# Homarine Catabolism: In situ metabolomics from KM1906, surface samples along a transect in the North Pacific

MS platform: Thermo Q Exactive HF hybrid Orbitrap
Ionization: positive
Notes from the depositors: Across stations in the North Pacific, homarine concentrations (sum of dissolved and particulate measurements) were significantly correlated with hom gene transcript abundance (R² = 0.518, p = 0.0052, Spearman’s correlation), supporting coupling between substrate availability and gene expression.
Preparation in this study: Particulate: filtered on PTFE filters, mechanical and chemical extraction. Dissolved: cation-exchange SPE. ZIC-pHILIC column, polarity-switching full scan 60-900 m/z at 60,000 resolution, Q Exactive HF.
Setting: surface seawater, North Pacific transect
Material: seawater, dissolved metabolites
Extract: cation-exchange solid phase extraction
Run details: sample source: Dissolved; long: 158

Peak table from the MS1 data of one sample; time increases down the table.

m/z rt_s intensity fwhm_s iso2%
141.113 114 7.1e4 5 -
237.196 114 4.7e4 14 -
144.081 114 4.4e4 19 -
248.222 114 4.1e4 10 -
127.075 114 3.9e4 27 -
234.185 114 3.2e4 88 -
314.181 114 2.4e4 6 -
116.053 114 2.2e4 26 -
340.197 114 1.8e4 5 -
152.107 115 8.2e4 14 -
125.036 115 8.0e4 6 -
267.180 115 6.7e4 8 -
327.201 115 6.0e4 7 -
302.185 115 5.4e4 8 -
116.071 115 5.4e4 18 -
93.070 115 4.0e4 47 -
150.112 115 3.4e4 6 -
343.214 115 2.9e4 6 -
196.096 115 2.9e4 15 -
260.186 115 2.7e4 11 -
134.097 115 2.5e4 17 -
355.368 115 2.3e4 15 -
150.027 115 2.2e4 22 -
272.186 116 7.7e4 12 -
168.065 116 4.3e4 6 -
250.052 116 4.0e4 6 -
126.066 116 2.3e4 18 -
353.936 116 2.3e4 25 -
121.029 117 6.8e4 9 -
298.157 117 5.0e4 11 -
270.155 117 2.8e4 5 -
124.112 117 2.6e4 21 -
71.050 117 2.4e4 6 -
356.280 117 2.0e4 18 -
248.128 117 1.5e4 6 -
196.154 118 4.9e4 6 -
342.107 118 4.2e4 41 -
229.155 118 3.5e4 6 -
105.045 118 3.4e4 13 -
209.139 118 3.2e4 5 -
